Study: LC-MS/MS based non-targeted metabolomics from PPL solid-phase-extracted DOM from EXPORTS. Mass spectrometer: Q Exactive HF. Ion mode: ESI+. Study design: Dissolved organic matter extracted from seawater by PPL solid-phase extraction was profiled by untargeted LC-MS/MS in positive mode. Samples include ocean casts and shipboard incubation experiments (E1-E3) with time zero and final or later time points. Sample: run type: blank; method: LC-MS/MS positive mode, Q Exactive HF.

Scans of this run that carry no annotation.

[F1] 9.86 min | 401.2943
strong (>30%): 74.0970
medium (5-30%): 183.1627 401.2899
weak (<5%): 119.1494 341.8631

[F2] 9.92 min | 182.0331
strong (>30%): 99.9802 117.9907 136.0011
medium (5-30%): 58.9541 116.9722 139.9883 140.9953 141.0065 159.0162
weak (<5%): 100.1125 112.9670 154.0649 182.0365

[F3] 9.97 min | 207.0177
strong (>30%): 115.9644 133.9749
medium (5-30%): 80.9484 116.9723 156.9907 184.0015
weak (<5%): 95.0860 109.1016 123.0806 142.9750 151.0757 165.9915 189.1641 207.0166

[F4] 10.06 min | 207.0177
strong (>30%): 115.9644 133.9748
medium (5-30%): 80.9485 116.9725 156.9906 184.0017
weak (<5%): 84.9464 95.0860 109.1018 142.9747 165.9909

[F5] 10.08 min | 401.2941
strong (>30%): 74.0971 401.2882
medium (5-30%): 90.8811 133.9547 183.1623 201.9722 217.8044 217.8306 303.3297 343.2222 365.8326

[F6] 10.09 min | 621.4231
strong (>30%): 74.0971 183.1626
medium (5-30%): 147.1855 185.1589 203.1976 220.0629 589.1703

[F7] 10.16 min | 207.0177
strong (>30%): 115.9644 133.9748
medium (5-30%): 80.9484 116.9721 156.9907 184.0021
weak (<5%): 95.0863 109.1017 133.1015 142.9754 165.9908 189.1638

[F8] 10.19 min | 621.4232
strong (>30%): 74.0971 183.1623
medium (5-30%): 147.1859 185.1594 224.2308 604.0988 621.4203
weak (<5%): 184.1641 424.5209 458.3499 528.1580

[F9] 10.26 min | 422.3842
strong (>30%): 74.0971
medium (5-30%): 80.9479 206.0046 245.1299 303.3311

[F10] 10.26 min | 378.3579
strong (>30%): 74.0971
medium (5-30%): 116.9617 120.0382 217.7805 217.8059 223.1205 303.3289

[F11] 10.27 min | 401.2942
strong (>30%): 74.0971
medium (5-30%): 183.1628 222.9538 375.2567
weak (<5%): 172.0685 188.9919 209.0824 297.6837

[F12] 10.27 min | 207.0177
strong (>30%): 115.9644 133.9748
medium (5-30%): 80.9485 116.9723 156.9909 184.0013
weak (<5%): 81.0705 95.0858 109.1015 142.9751 151.1120 165.9912 207.0163

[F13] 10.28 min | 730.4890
strong (>30%): 74.0971 183.1623 216.7798
medium (5-30%): 147.1856 185.1591 303.3119
weak (<5%): 53.8931 63.0143 76.1044 138.8401 310.2064 363.3394

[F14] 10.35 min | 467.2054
strong (>30%): 62.9825 198.9651 242.9545 311.0902 355.0805 467.2046
medium (5-30%): 74.0969 102.0746 303.3180 341.2064 419.2475

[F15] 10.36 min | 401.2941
strong (>30%): 74.0970
medium (5-30%): 80.9483 183.1616 317.9063 343.2203
weak (<5%): 59.9619 71.9105 95.1085 129.1022 243.7320 268.9450

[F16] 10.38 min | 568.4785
strong (>30%): 74.0971
medium (5-30%): 57.0706 216.7854
weak (<5%): 228.8766 285.7372 303.3252

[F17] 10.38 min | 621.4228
strong (>30%): 74.0971 183.1625
medium (5-30%): 147.1855 185.1594 303.3297 621.4185
weak (<5%): 96.0390 197.0927 383.4534

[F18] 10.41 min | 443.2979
strong (>30%): 275.1103 443.2945
medium (5-30%): 74.0971 217.1036 303.3289 385.2924
weak (<5%): 80.9484 174.2031 361.0215

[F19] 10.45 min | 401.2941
strong (>30%): 74.0971
medium (5-30%): 183.1621 343.2209
weak (<5%): 80.9482 133.0572 133.1531 146.8743 147.1852 192.1346

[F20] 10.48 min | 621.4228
strong (>30%): 74.0971 183.1626
medium (5-30%): 147.1857 185.1599 621.4152
weak (<5%): 130.1107 348.8949 606.6480

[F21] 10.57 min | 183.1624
strong (>30%): 74.0971
medium (5-30%): 57.0706 113.9640 118.9676 131.9743
weak (<5%): 141.9835

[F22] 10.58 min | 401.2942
strong (>30%): 74.0971
medium (5-30%): 80.9487 147.1857 183.1626 216.7783 343.2220
weak (<5%): 57.0706 216.8036 303.3146

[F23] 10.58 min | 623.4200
strong (>30%): 74.0971 183.1626
medium (5-30%): 147.1859 185.1590 216.9987 303.3339
weak (<5%): 54.9599 366.3208

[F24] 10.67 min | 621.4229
strong (>30%): 74.0971 183.1625
medium (5-30%): 147.1863 185.1592
weak (<5%): 87.9571 108.0851 392.0927

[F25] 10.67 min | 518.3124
strong (>30%): 74.0970 202.9622 220.9728
medium (5-30%): 57.0707 80.9484 80.9979 216.1113 220.9954 224.2608 235.1296 333.0995
weak (<5%): 80.9397

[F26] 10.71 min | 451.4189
strong (>30%): 74.0971
medium (5-30%): 57.0706 75.1005
weak (<5%): 122.1238 130.0323 303.3383 339.7897 449.4716

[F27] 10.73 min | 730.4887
strong (>30%): 74.0971 183.1623
medium (5-30%): 147.1861 185.1591
weak (<5%): 59.0694 184.2053 292.2291 294.2253

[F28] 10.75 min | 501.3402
strong (>30%): 74.0971 501.3374
medium (5-30%): 217.2348
weak (<5%): 58.8959 303.3330 348.1171 443.2043

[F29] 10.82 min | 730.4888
strong (>30%): 74.0971 183.1624
medium (5-30%): 147.1858 185.1596 217.1588
weak (<5%): 292.2283 303.3289 401.2933 403.2901

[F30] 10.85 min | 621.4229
strong (>30%): 74.0971 183.1625
medium (5-30%): 147.1858 185.1594
weak (<5%): 217.7615 621.4205

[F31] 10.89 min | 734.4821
strong (>30%): 74.0970 183.1626 185.1592
medium (5-30%): 147.1855 303.3342
weak (<5%): 57.0708 75.1004 169.1997 184.1644 294.2246 403.2918

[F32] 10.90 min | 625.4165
strong (>30%): 74.0971 183.1625 185.1593
medium (5-30%): 147.1859 171.0145 217.8890 303.3231
weak (<5%): 83.8919 93.0068 111.0331 155.0186 370.8129

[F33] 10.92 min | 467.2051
strong (>30%): 198.9649 242.9546 311.0900 355.0798 467.2051
medium (5-30%): 62.9824 217.1560
weak (<5%): 51.9104 74.0971 224.9444 311.0495 337.0690

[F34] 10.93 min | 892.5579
strong (>30%): 74.0970 183.1624
medium (5-30%): 147.1858 185.1597 292.2274 401.2949 403.2918
weak (<5%): 224.2618 278.8953 286.2560 501.3076 730.2188

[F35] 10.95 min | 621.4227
strong (>30%): 74.0970 183.1624
medium (5-30%): 147.1855 185.1595

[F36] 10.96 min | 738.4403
strong (>30%): 74.0970 202.9620 220.9726 333.0981 445.2229
medium (5-30%): 57.0707 204.9587 220.9953 222.9705 315.0870 446.2274 447.2237
weak (<5%): 185.1597 221.9749

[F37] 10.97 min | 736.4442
strong (>30%): 74.0970 202.9620 220.9726 333.0978 445.2232
medium (5-30%): 57.0706 183.1628 185.1594 315.0882 518.3138
weak (<5%): 147.1849 220.9478 235.1310 303.3222

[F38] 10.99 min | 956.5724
strong (>30%): 202.9623 220.9728 333.0978 445.2228 518.3121
medium (5-30%): 74.0970
weak (<5%): 76.9121 154.8659 224.2763 315.0884 446.2260 447.2223 520.3116 666.6384

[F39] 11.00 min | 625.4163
strong (>30%): 74.0970 185.1593
medium (5-30%): 147.1858 171.0142 183.1623 224.2636
weak (<5%): 59.8880 79.0096 222.2366 239.1214 313.8947 328.4021

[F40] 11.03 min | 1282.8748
strong (>30%): 496.3304 569.4228
medium (5-30%): 158.9204 303.3118 303.3519 467.2053 497.0675 677.9353 719.6871

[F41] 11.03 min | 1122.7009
strong (>30%): 202.9621 220.9728 333.0977 445.2232
medium (5-30%): 315.0855
weak (<5%): 220.9478 235.1310 243.9869 518.3102

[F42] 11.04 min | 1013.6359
strong (>30%): 74.0970 202.9622 220.9728 333.0979 445.2233
medium (5-30%): 315.0878
weak (<5%): 71.0860 220.9476 235.1301 243.9876 303.3149 467.2050 468.2078

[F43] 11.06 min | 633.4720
strong (>30%): 74.0971
medium (5-30%): 219.0359
weak (<5%): 61.0563 69.9383 78.9909 140.0725 152.0159 234.7389 388.3428

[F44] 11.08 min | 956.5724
strong (>30%): 74.0971 202.9624 220.9728 333.0977 445.2233 518.3130
medium (5-30%): 315.0864 446.2256 447.2192
weak (<5%): 164.9525 181.7800 194.0850 221.9779 520.3154

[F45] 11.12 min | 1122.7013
strong (>30%): 202.9622 220.9728 333.0979 445.2234
medium (5-30%): 315.0875
weak (<5%): 220.9478 235.1303 243.9890 333.0530 467.2020 473.3449 474.3500 518.3070

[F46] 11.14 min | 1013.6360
strong (>30%): 74.0970 202.9621 220.9727 333.0975 445.2228
medium (5-30%): 315.0865
weak (<5%): 71.0863 220.9477 224.2762 235.1305 243.9895 467.2076 468.2065 486.2551

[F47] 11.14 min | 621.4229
strong (>30%): 74.0971 183.1624
medium (5-30%): 147.1858 185.1593 217.1661
weak (<5%): 122.1202 274.0285 303.3228

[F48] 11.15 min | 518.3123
strong (>30%): 74.0971 202.9621 220.9727
medium (5-30%): 57.0706 71.0863 333.0979 445.2242
weak (<5%): 64.0165 216.7572 216.7836 235.1307 243.9885 315.0867

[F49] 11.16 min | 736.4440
strong (>30%): 74.0971 202.9621 220.9727 333.0975 445.2229
medium (5-30%): 57.0706 315.0874
weak (<5%): 71.0862 183.1626 185.1597 220.9482 303.3044 303.3436 518.3124

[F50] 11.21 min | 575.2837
strong (>30%): 575.2842
medium (5-30%): 142.9387 455.3339
weak (<5%): 63.9187 63.9228 143.8154 195.0614 217.2180 239.0870 265.1022 303.3342 468.2096 471.3303 495.3264

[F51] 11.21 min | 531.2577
strong (>30%): 531.2574
medium (5-30%): 142.9387 411.3081 451.3002
weak (<5%): 59.0269 107.0082 143.1457 202.2437 216.8639

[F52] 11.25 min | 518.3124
strong (>30%): 74.0971 202.9622 220.9728
medium (5-30%): 57.0707 216.7676 333.0979 445.2234
weak (<5%): 64.0165 71.0860 220.9474 235.1302 243.9889 303.3360 315.0883

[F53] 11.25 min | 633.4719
strong (>30%): 74.0970
medium (5-30%): 57.0706 217.2338 217.2609 575.2848
weak (<5%): 303.3302 480.4255

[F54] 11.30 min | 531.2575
strong (>30%): 531.2579
medium (5-30%): 142.9387 411.3083
weak (<5%): 59.0270 59.0417 64.9780 70.0198 105.0004 202.2547 224.8874 363.2470 427.3028 451.3013

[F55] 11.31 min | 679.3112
strong (>30%): 679.3103
medium (5-30%): 74.0970 619.3107
weak (<5%): 70.9450 75.1003 142.9387 247.1706 303.3242 336.7228 467.4380 543.3846 559.9073 621.3125 642.1845

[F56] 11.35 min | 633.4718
strong (>30%): 74.0971
medium (5-30%): 57.0706 303.3240 575.2829
weak (<5%): 164.0512 181.9887 215.0182 308.7166 455.3351

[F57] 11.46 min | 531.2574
strong (>30%): 531.2577
medium (5-30%): 142.9387 411.3080
weak (<5%): 59.0270 90.9770 102.0435 211.9404 239.0871 265.1031 306.8426 319.2219 363.2485 427.3008 451.3023

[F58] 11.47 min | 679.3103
strong (>30%): 679.3107
medium (5-30%): 74.0971 619.3131
weak (<5%): 180.8343 278.2447 303.3257 319.0443 361.0569 394.8539 499.3607 517.3778 543.3882 592.3057 621.3162

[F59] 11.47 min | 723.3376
strong (>30%): 74.0971 723.3368
medium (5-30%): 587.4161 663.3358 665.3375
weak (<5%): 57.0706 75.1004 129.9875 224.2731 232.8191 256.8713 361.0554 472.7025 543.3839

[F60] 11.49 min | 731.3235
strong (>30%): 663.3359
medium (5-30%): 543.3874 578.3724 606.4284 649.4437 651.4594
weak (<5%): 303.3244

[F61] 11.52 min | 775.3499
strong (>30%): 707.3624
medium (5-30%): 587.4139 622.4000 650.4518 695.4773
weak (<5%): 224.2720 693.4747

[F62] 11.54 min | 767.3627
strong (>30%): 74.0971 767.3640
medium (5-30%): 57.0707 75.1004 216.9315 216.9584 631.4434 707.3642 709.3677
weak (<5%): 107.0055 303.3266 587.4149 612.5008 614.5115

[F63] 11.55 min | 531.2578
strong (>30%): 531.2559
medium (5-30%): 142.9380 411.3068 451.2992
weak (<5%): 59.0273 59.0416 82.0990 85.8822 90.9774 224.2764

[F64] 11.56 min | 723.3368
strong (>30%): 74.0971 723.3376
medium (5-30%): 57.0707 75.1004 129.9881 543.3854 663.3381 665.3374
weak (<5%): 399.3404 587.4199

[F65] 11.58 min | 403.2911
strong (>30%): 74.0970
medium (5-30%): 80.9484 82.9456 183.1630 185.1597 217.8355
weak (<5%): 90.9769 129.9880 268.7394 303.3143

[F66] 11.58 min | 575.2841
strong (>30%): 575.2847
medium (5-30%): 142.9390 455.3345
weak (<5%): 63.9188 63.9226 80.9484 129.9882 151.0342 239.0864 265.1031 303.3157 303.3493 471.3271 495.3290

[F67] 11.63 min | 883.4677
strong (>30%): 883.4650
medium (5-30%): 763.5158
weak (<5%): 66.9542 103.8609 303.3426 367.2333 502.6017 566.7981 637.6100

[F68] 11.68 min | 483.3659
strong (>30%): 483.3659
medium (5-30%): 437.3607 442.3015
weak (<5%): 76.1116 101.9544 379.3198 382.2849 434.0431

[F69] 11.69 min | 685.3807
strong (>30%): 605.4236
medium (5-30%): 216.9824 217.0078 303.3195
weak (<5%): 74.0970 90.9769 129.9875 299.0010 521.0136 572.7454

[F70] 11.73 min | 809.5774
strong (>30%): 74.0971
medium (5-30%): 90.9769 129.9872 265.9618 303.3453 751.3838
weak (<5%): 57.0705 73.9207 158.9639 226.9522 303.3108 485.1577 528.4589 656.5262

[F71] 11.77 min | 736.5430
strong (>30%): 74.0970
medium (5-30%): 57.0706 439.2031 495.2658 551.3284
weak (<5%): 327.0775 383.1406 607.3907

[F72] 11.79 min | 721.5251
strong (>30%): 74.0970 663.3356
medium (5-30%): 58.0659 80.9484 129.9881 189.0308 265.9633 303.3281
weak (<5%): 57.0706 226.9511 275.2706

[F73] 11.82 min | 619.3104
strong (>30%): 619.3119
medium (5-30%): 499.3612
weak (<5%): 74.0972 142.9388 211.0731 223.7732 227.7967 239.0876 309.1330 435.6583 539.3613 606.9848

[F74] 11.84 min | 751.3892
strong (>30%): 751.3889
medium (5-30%): 631.4397
weak (<5%): 53.0465 80.9484 90.9775 98.0394 129.9879 142.9386 216.9231 344.0527

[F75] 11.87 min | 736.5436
strong (>30%): 74.0970
medium (5-30%): 57.0706 439.2033 495.2655 551.3287
weak (<5%): 383.1397 607.3919

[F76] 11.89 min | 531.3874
strong (>30%): 216.8580 531.3876
medium (5-30%): 64.9780 90.9769 267.8770 303.3275
weak (<5%): 56.0376

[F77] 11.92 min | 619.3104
strong (>30%): 619.3070
medium (5-30%): 74.0968 217.2777 303.3146 448.1386 499.3589
weak (<5%): 83.0589 166.0802 195.0612 260.7381 269.1823 286.9379 315.9174 431.2858

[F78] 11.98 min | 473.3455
strong (>30%): 473.3453
medium (5-30%): 74.0970 217.1863 303.3081
weak (<5%): 64.9781 86.8737 167.0480 278.9644

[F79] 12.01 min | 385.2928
strong (>30%): 385.2931
medium (5-30%): 74.0969 111.0569 221.1620
weak (<5%): 64.0123 219.9833

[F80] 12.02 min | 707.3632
strong (>30%): 707.3627
medium (5-30%): 303.3242 587.4140
weak (<5%): 55.0435 58.9341 74.0971 74.9086 199.0922 620.7190

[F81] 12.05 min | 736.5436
strong (>30%): 74.0971
medium (5-30%): 57.0706 439.2032 495.2644 551.3287
weak (<5%): 327.0793 383.1412 607.3947

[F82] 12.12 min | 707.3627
strong (>30%): 217.0975 707.3627
medium (5-30%): 64.9782 74.0969 126.1351 303.3338 305.8687 533.8701 587.4113 619.3305 624.2998
weak (<5%): 263.1313

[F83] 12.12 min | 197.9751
strong (>30%): 62.9824 129.9877 142.1594
medium (5-30%): 85.9982 90.9770 195.1607
weak (<5%): 188.8554

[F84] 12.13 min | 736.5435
strong (>30%): 74.0971
medium (5-30%): 57.0706 439.2035 495.2665 551.3292
weak (<5%): 216.7490 383.1405 607.3887

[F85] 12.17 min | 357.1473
strong (>30%): 357.1468
medium (5-30%): 94.9906 194.9903 240.0760 280.7685

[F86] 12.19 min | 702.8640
strong (>30%): 90.9771 158.9642 226.9516
medium (5-30%): 62.9822 129.9875 265.9633 303.3262 484.5012
weak (<5%): 50.9700 74.0972 80.9482 88.8889

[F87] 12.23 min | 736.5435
strong (>30%): 74.0970
medium (5-30%): 57.0706 439.2038 495.2665
weak (<5%): 216.7527 327.0788 383.1398 551.3289 607.3890

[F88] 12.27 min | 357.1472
strong (>30%): 357.1470
medium (5-30%): 99.9601 216.8572 216.8834 303.3133

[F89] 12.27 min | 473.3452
strong (>30%): 216.7625 473.3460
medium (5-30%): 64.9778 74.0970 303.3338
weak (<5%): 82.9568 127.9732 168.1242 311.7362

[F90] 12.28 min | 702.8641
strong (>30%): 90.9771 158.9643 226.9516
medium (5-30%): 80.9485 129.9873 217.1871 217.2128 265.9631 303.3405
weak (<5%): 197.9752

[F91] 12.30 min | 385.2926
strong (>30%): 385.2930
medium (5-30%): 74.0968 221.1454
weak (<5%): 84.0312 146.1257 239.8472
